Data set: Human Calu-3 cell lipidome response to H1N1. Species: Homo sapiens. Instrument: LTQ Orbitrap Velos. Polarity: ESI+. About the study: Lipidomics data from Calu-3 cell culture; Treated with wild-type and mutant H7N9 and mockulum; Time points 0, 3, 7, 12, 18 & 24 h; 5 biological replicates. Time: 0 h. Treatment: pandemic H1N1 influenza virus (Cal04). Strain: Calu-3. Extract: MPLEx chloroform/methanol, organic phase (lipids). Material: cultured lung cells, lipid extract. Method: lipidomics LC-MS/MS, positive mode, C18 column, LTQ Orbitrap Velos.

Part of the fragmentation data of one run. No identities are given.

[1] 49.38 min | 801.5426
质荷比,相对强度
783.8215,100
184.0897,89
489.3811,52
219.1891,40
784.6726,28
559.8540,19
185.1253,17
570.2967,15
531.4796,15
463.3153,14
757.7227,13
678.7363,13
487.4377,12
728.5496,11
462.4325,11
313.3376,11
467.3859,11
765.5388,11
555.4657,10
618.6965,10
793.7844,9
363.2115,8

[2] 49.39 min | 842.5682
质荷比,相对强度
824.8845,100
783.5917,53
825.7271,29
788.9481,24
757.5675,22
657.7224,21
639.1923,20
586.7828,18
588.0438,17
768.6097,17
675.4235,15
577.7013,15
813.1277,14
297.9149,12
635.5281,11
504.5135,11
811.0341,11
784.5289,11
522.3580,10
525.9301,10
782.5797,10
417.1706,9

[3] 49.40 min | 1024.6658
质荷比,相对强度
1006.6959,100
520.5802,20
862.6638,12
538.5462,8
844.7421,8
682.7770,5
1007.3503,5
988.7201,4
264.2682,2
605.4004,2
980.8268,2
996.4877,2
939.5037,2

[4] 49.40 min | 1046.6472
质荷比,相对强度
1046.6445,100
884.5956,11
885.5971,2

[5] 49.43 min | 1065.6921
质荷比,相对强度
903.5089,100
489.0518,22
1047.6498,19
470.9226,6
807.2517,5
909.5475,5
850.0293,5
1023.7699,4
1021.7687,4
978.5054,4
905.0563,4
994.7261,4
913.8496,4
945.4656,4
801.4729,4
1019.8239,4
619.3563,3
792.4692,3
1006.5438,3
591.4238,3
519.2852,3
783.7114,2

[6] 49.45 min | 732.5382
质荷比,相对强度
184.0186,100
185.0344,20
714.2106,4
186.0686,3
715.6803,2

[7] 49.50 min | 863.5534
质荷比,相对强度
845.7383,100
603.6410,66
844.8733,47
538.5504,43
776.4528,42
521.5203,36
579.5823,30
827.7548,29
537.6048,29
522.5461,24
553.5312,23
647.0284,23
485.3410,23
520.5647,22
539.5703,22
516.3130,21
733.4930,21
519.6315,19
802.5531,18
678.8463,17
525.1857,16
788.2051,15

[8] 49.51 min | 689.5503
质荷比,相对强度
183.9875,100
671.5527,44
548.6516,16
629.3547,6
641.6636,5
628.7316,5
547.6134,5
503.6726,4
529.3370,4
434.0927,4
631.5402,4
530.5712,4
413.3298,3
284.3419,3
561.7520,3
504.3229,3
672.4741,2
265.2095,2

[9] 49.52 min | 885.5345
质荷比,相对强度
283.0153,100
603.5268,21
184.0709,6
265.0049,4
625.5084,4
265.2495,4
441.2321,2
203.0498,2

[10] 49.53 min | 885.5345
质荷比,相对强度
282.9911,100
625.5797,59
603.5693,46
643.7187,9
265.0359,3

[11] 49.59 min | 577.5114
质荷比,相对强度
577.5107,100
95.0844,49
109.0998,31
97.1000,23
135.1149,23
121.0996,21
123.1153,19
265.2489,17
111.1154,11
137.1308,11
239.2334,10
149.1305,10
247.2389,7
93.0687,6
237.2178,5
107.0843,5
151.1459,5
125.1307,4
165.1616,3
163.1459,3
153.1251,3
267.2655,2

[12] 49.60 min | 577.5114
质荷比,相对强度
265.2057,100
239.2382,45
237.1503,20
321.3982,18
247.1697,16
559.5042,14
135.0667,14
267.2759,12
560.3878,11
151.1004,8
137.0370,8
219.1931,7
149.0490,6
517.4943,5
123.0753,4
221.1896,4
521.5107,4
163.1018,4
165.1323,4
569.1733,4
341.3189,3
339.4086,3

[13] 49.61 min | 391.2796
质荷比,相对强度
279.0804,100
148.9671,62
373.2849,43
261.0902,20
167.0222,19
265.0604,16
363.2072,15
113.1504,11
221.1929,10
331.1431,10
349.3952,9
321.1794,8
253.0911,7
289.1469,5
251.0941,5
345.1866,5
356.1968,4
121.1132,4
301.3281,4
98.1345,3
241.2242,3
303.9574,3

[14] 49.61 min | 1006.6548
质荷比,相对强度
264.2653,100
282.2756,14
252.2656,12
520.5021,11
504.5072,7
502.4916,5
265.2690,4
256.2604,3
490.4918,3
97.0274,2
127.0374,2
145.0478,2

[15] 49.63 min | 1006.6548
质荷比,相对强度
520.5447,100
502.5060,60
264.2482,55
844.6318,47
682.6283,18
504.5281,12
521.4793,4
845.5819,4
490.5582,3
503.2419,3
282.2250,2

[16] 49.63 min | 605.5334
质荷比,相对强度
605.5333,100
95.0844,14
266.2524,11
265.2492,11
109.0998,9
135.1151,8
121.0996,8
97.1000,7
267.2551,5
96.0878,4
136.1183,4
149.1304,4
247.2386,4
111.1154,4
248.2419,4
123.1152,3
110.1031,3
122.1029,3
163.1459,2
98.1035,2
150.1339,2
107.0843,2

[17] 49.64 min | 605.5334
质荷比,相对强度
266.2627,100
265.2670,69
267.3330,38
530.5708,28
322.3260,25
321.2546,21
531.6082,17
248.2614,16
587.5137,12
323.3433,12
135.1178,11
247.2131,10
304.3709,7
588.4978,7
305.3539,7
509.4933,7
249.2397,6
549.6775,6
191.1312,5
178.0436,5
223.1893,5
515.6550,5

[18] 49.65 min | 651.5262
质荷比,相对强度
95.0844,100
91.0531,98
131.0838,68
105.0685,66
117.0683,63
109.0998,63
93.0687,62
119.0840,60
145.0991,40
107.0841,33
133.0993,30
129.0681,29
143.0837,28
97.1000,25
184.0704,25
159.1143,22
123.1153,19
121.0995,19
157.0992,15
171.1143,12
111.1152,11
147.1148,10

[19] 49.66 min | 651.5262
质荷比,相对强度
341.3580,100
239.1393,19
211.1080,17
293.3313,15
253.1972,14
199.0266,14
181.0682,14
209.1936,13
367.3719,13
195.1075,13
169.0676,11
159.0789,11
267.3093,11
297.2433,9
309.1659,8
311.1772,8
185.1749,8
187.0026,8
621.4485,7
171.0783,7
225.2239,7
399.3771,7

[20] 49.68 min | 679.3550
质荷比,相对强度
623.5048,100
567.3587,20
184.0656,20
607.5396,7
621.7982,6
370.4153,5
473.5343,5
660.8589,4
309.2868,3
624.2440,3
661.5644,3
568.1188,3
523.4476,3
475.4109,3
323.2948,3
201.1371,2
423.1152,2
227.1600,2
407.2637,2

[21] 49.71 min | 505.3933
质荷比,相对强度
487.4782,100
488.2687,45
486.8766,20
497.0591,18
469.3957,15
445.1481,14
495.9122,11
447.3593,10
443.4168,8
315.1199,8
483.5120,8
322.1912,6
391.2581,6
174.1615,5
473.3988,5
386.2580,5
221.0580,5
407.3011,5
283.0656,5
420.3499,5
163.0797,4
258.9738,4

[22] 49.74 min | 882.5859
质荷比,相对强度
287.0056,100
577.5698,65
584.6594,47
864.6705,47
823.6761,30
184.1246,30
822.6752,25
697.5634,21
863.9883,20
664.4926,18
583.7108,17
625.2510,16
795.5795,16
720.7169,15
742.2648,15
622.6094,14
287.9388,14
826.5989,14
595.4702,14
806.1969,12
797.7977,12
744.5035,12

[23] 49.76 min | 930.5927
质荷比,相对强度
912.6259,100
287.0298,57
871.9169,51
913.6853,49
646.2583,43
754.5487,32
688.5239,30
776.8354,28
768.7759,27
648.2105,27
845.4777,26
870.6736,25
911.7568,25
592.4536,24
309.2730,23
886.1934,23
694.4967,22
810.9045,21
311.2922,18
349.1918,17
739.5310,17
654.5235,17

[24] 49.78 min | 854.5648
质荷比,相对强度
753.6240,100
795.7366,74
837.5848,59
184.0135,44
767.6346,22
222.0248,22
836.5302,19
669.8340,11
605.7634,11
770.1694,11
794.4872,9
413.2541,9
809.6438,9
685.6301,9
177.1424,8
656.5369,8
468.5365,6
422.3705,6
590.5762,6
768.3750,6
838.3571,6
558.3604,5

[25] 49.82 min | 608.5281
质荷比,相对强度
590.5943,100
506.2802,24
523.5358,23
550.5060,19
369.4317,17
579.7300,15
397.1880,13
408.4802,13
581.3130,13
279.2762,10
548.3165,8
352.2664,7
136.0998,7

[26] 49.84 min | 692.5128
质荷比,相对强度
184.0092,100
674.5838,13
675.6922,9
576.8849,7
660.1501,7
686.4747,4
504.5455,4
396.1043,3
648.4106,3
678.2568,3
505.6969,3
612.4265,3
617.4410,2

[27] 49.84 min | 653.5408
质荷比,相对强度
653.5391,100
95.0843,55
121.0995,42
109.0997,36
119.0839,36
91.0530,35
105.0684,34
135.1148,30
93.0686,28
133.0991,25
97.0999,24
265.2487,22
107.0841,21
203.1763,21
131.0836,20
149.1301,19
147.1144,15
123.1151,15
117.0683,15
145.0990,14
111.1153,11
247.2382,9

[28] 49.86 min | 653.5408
质荷比,相对强度
597.3205,100
265.3035,84
371.3512,59
339.3047,54
315.2823,45
635.4488,42
593.5744,28
297.2649,26
579.5234,23
203.1161,21
331.2619,16
175.0917,16
185.0379,15
370.6891,14
342.2262,14
145.0630,13
561.3450,13
208.9471,13
171.0759,13
154.9576,12
299.3402,12
595.2390,12

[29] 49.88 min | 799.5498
质荷比,相对强度
781.7804,100
184.0659,52
740.6136,34
615.9930,27
771.7240,25
592.8135,24
743.5428,24
496.3631,24
421.3417,20
461.1112,19
676.6958,18
482.4832,18
681.3754,18
487.0447,18
209.1052,16
571.6300,15
306.1196,14
479.3875,13
470.3584,12
525.5030,12
694.5425,11
219.7501,11

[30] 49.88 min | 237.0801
质荷比,相对强度
116.9665,100
195.0331,81
134.9767,11
152.9870,3
237.0797,2

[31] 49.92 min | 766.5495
质荷比,相对强度
625.6504,100
749.5552,85
184.1352,43
748.5732,32
577.6281,29
707.6201,26
708.5918,11
403.3648,6
341.3159,5
730.6101,4
722.1432,4
377.2764,4
684.6404,4
375.3210,4
668.7007,3
661.6676,3
668.0570,3
607.5637,3
699.3251,3
706.4149,3
731.5603,3
583.4958,3

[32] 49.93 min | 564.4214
质荷比,相对强度
120.9939,100
102.9836,20
193.0137,16
97.0999,3
111.1157,2
133.0842,2

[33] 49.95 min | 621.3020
质荷比,相对强度
621.3002,100
433.1479,33
509.1771,33
271.2016,26
279.1104,21
223.0483,17
335.1722,15
453.1162,15
215.1395,14
104.1056,8
377.0853,5
213.1603,5
159.0778,4
243.1703,4
147.1149,4
565.2417,3
244.9942,3
193.0387,3
397.0569,2
241.0582,2
295.1042,2
321.0272,2

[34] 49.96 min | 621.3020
质荷比,相对强度
565.3544,100
433.2497,58
509.2090,50
335.2084,19
271.2645,16
241.2451,11
453.1926,11
320.9367,6
510.1610,4
365.4399,4
279.0980,4
377.1027,3
256.1430,3
545.8663,3
255.0891,3
391.3372,3
351.1945,3
548.7720,3
585.6977,3
159.1526,2

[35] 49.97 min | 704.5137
质荷比,相对强度
183.9584,100
687.5481,7
533.0172,5
607.7601,5
343.3288,4
467.1034,4
606.8054,4
644.4886,4
433.1098,3
661.4807,3
463.2552,3
451.0924,3
629.7935,3
563.2396,2
389.1660,2
658.6727,2

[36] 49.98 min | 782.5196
质荷比,相对强度
723.5627,100
583.5284,63
184.0341,46
782.5162,39
564.3857,21
764.6584,16
599.7323,15
681.6254,12
260.2157,11
509.5780,10
601.7728,6
346.1505,6
303.0539,5
700.1854,5
640.5669,4
493.5415,4
309.0300,4
597.8269,4
577.6338,4
665.7001,4
746.5999,3
696.2549,3

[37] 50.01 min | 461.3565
质荷比,相对强度
289.1289,100
303.0600,98
155.1162,57
141.0446,50
307.1571,21
85.0907,19
321.2558,19
99.0491,16
443.4223,9
149.0205,8
113.0840,5
287.8799,3
444.4709,3

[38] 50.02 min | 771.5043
质荷比,相对强度
599.5244,100
577.5076,81
194.9254,79
617.6001,11
712.5375,6
184.1191,5
515.3931,4
441.2192,3
507.3011,3
176.9195,2

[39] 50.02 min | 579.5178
质荷比,相对强度
579.5176,100
95.0844,89
109.0998,63
97.1000,38
123.1153,29
96.0877,26
135.1151,24
121.0996,22
110.1031,21
266.2523,21
265.2491,19
239.2334,15
137.1305,14
111.1154,14
240.2370,12
124.1186,12
136.1184,11
149.1304,11
98.1035,10
122.1030,9
248.2418,9
93.0687,8

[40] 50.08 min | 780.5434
质荷比,相对强度
184.0062,100
721.5287,23
763.6616,8
221.9361,7
562.4183,6
679.5526,6
684.3351,4
748.6144,3
597.5747,3
722.6028,3
496.3652,3
694.2163,2

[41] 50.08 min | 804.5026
质荷比,相对强度
222.0105,100
184.0706,63
120.9645,15
463.2153,7
124.0353,5
605.4821,5
279.2645,5
703.4572,4

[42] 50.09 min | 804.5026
质荷比,相对强度
221.9819,100
703.5383,95
184.0745,22
583.6965,16
564.3566,16
605.6180,12
745.6124,9
786.8274,8
463.2639,5
621.4850,3

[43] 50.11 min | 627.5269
质荷比,相对强度
341.3004,100
95.0844,44
627.5253,40
119.0840,29
109.0998,26
203.1765,22
91.0531,22
105.0685,20
133.0993,20
93.0687,18
121.0995,15
97.1000,14
123.1152,12
107.0841,11
147.1148,11
131.0838,10
117.0684,10
395.3095,10
137.1307,8
145.0992,8
269.2219,7
111.1155,7

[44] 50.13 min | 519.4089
质荷比,相对强度
501.5114,100
461.4047,28
459.4325,14
504.2766,14
477.3787,13
385.2562,11
510.8289,9
387.4300,9
413.3258,9
433.6571,8
281.1328,7
502.5292,7
393.3305,7
503.4298,6
414.3398,6
194.1834,6
291.2975,5
484.4687,5
329.2720,5
457.3024,4
249.0688,4
456.2278,4

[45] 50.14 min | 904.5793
质荷比,相对强度
886.8357,100
845.7317,80
885.7634,44
800.9055,43
819.8239,42
887.9186,38
300.9148,32
860.9598,27
770.7430,23
666.6042,23
817.7214,20
828.3975,20
793.5466,19
286.9703,18
872.5883,18
784.9606,17
502.0351,16
761.6313,16
474.3451,15
641.3978,14
300.0739,13
801.7002,13

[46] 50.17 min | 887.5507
质荷比,相对强度
283.0147,100
184.0705,57
284.0181,29
605.5315,18
285.0191,17
341.3004,11
627.5173,6
604.5285,6
185.0744,5
287.2327,5
343.2575,4
603.5240,4
269.2218,4
265.0047,3
305.2422,3
109.1001,2

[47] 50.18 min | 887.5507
质荷比,相对强度
627.5914,100
283.0749,16
626.9154,8
605.6411,7
285.0023,5
869.6328,5
343.2783,4
341.3697,4
284.1158,3
603.5167,3
625.6233,3
604.4713,2
870.7079,2
583.3235,2

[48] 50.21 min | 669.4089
质荷比,相对强度
311.2311,100
488.5181,93
250.1830,73
609.7178,61
489.5137,52
593.3187,44
312.3574,40
327.3891,39
651.4261,36
284.1572,34
465.5226,34
571.7029,33
254.1359,31
624.2758,31
634.2413,29
387.4276,28
619.9322,28
607.6118,27
305.2455,27
507.4436,27
279.0616,24
477.6848,23

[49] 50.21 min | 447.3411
质荷比,相对强度
289.0593,100
141.0587,50
307.1919,33
429.4457,14
149.0279,8
85.0891,8
287.2407,3
275.2552,2

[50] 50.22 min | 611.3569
质荷比,相对强度
499.2323,100
555.2938,23
443.1709,13

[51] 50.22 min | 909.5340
质荷比,相对强度
283.0151,100
649.5082,14
627.5259,10
341.3008,10
265.0048,5
203.0498,3
667.5175,2
443.2471,2

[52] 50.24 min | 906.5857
质荷比,相对强度
429.1680,100
888.6985,98
889.6278,66
355.0771,30
286.9389,28
847.7614,27
830.6616,25
341.0275,22
627.6541,19
786.0096,16
848.5681,15
296.2468,14
731.5532,11
677.6846,11
887.7712,11
843.6836,10
651.5101,10
772.3636,9
663.6048,9
625.2211,9
732.8556,9
629.5698,9

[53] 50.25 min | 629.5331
质荷比,相对强度
342.3037,100
95.0843,97
629.5348,97
343.3066,61
109.0998,59
341.3004,53
119.0840,46
91.0530,41
121.0995,37
105.0685,35
93.0687,31
123.1153,30
97.0999,28
133.0993,28
96.0875,25
107.0840,20
120.0873,20
135.1149,19
204.1794,18
203.1768,17
106.0716,15
110.1030,15

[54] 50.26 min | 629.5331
质荷比,相对强度
342.3774,100
341.3069,61
343.3105,59
269.2218,8
270.3317,6
271.3033,4
344.3204,3
347.3820,3
345.1806,3
287.3057,2
397.4139,2
463.4519,2

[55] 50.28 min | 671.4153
质荷比,相对强度
613.5203,100
612.4694,70
654.0532,53
653.1779,41
611.4749,34
583.2994,17
551.7471,13
537.5034,10
455.3489,10
486.2938,9
438.3063,9
508.5810,9
317.2466,8
313.2599,8
367.3552,8
573.4899,8
539.4155,7
531.6089,7
326.3950,7
554.7245,7
595.5309,6
321.9560,6

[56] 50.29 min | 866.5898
质荷比,相对强度
609.5293,100
257.9739,97
765.6711,53
808.3340,44
848.5902,30
849.3875,26
678.4944,16
763.7595,16
831.6853,14
779.4425,14
387.3975,14
652.7497,12
510.3900,11
792.4960,11
810.4357,11
790.9939,11
681.7849,9
603.5452,8
311.2837,8
533.6245,8
777.7010,8
648.5022,8

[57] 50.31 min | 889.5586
质荷比,相对强度
629.6383,100
627.4868,58
870.8601,44
830.9478,30
628.5720,23
809.4158,20
511.3554,19
871.9465,18
863.9529,18
861.5979,16
690.5928,16
184.0455,15
561.4406,14
701.6208,14
853.6168,13
621.3431,12
515.3843,12
299.1494,12
831.5598,10
829.6337,10
630.4025,10
491.1272,10

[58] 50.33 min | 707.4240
质荷比,相对强度
184.0706,100
97.0749,35
185.0742,14
186.0748,4
124.9984,2

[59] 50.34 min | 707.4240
质荷比,相对强度
688.6570,100
519.4438,77
483.5810,66
367.2534,64
689.6595,64
183.9431,62
595.3750,62
621.8049,61
281.3503,60
437.6560,51
195.0627,51
651.3169,43
549.7107,42
427.7252,39
593.6406,35
311.2019,32
608.5721,29
323.2957,29
648.4930,28
666.5525,27
690.9744,23
605.5942,14

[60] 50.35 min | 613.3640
质荷比,相对强度
501.2387,100
500.2357,49
557.3002,26
445.1773,10
444.1741,7
556.2977,6
499.2334,5
613.3632,2
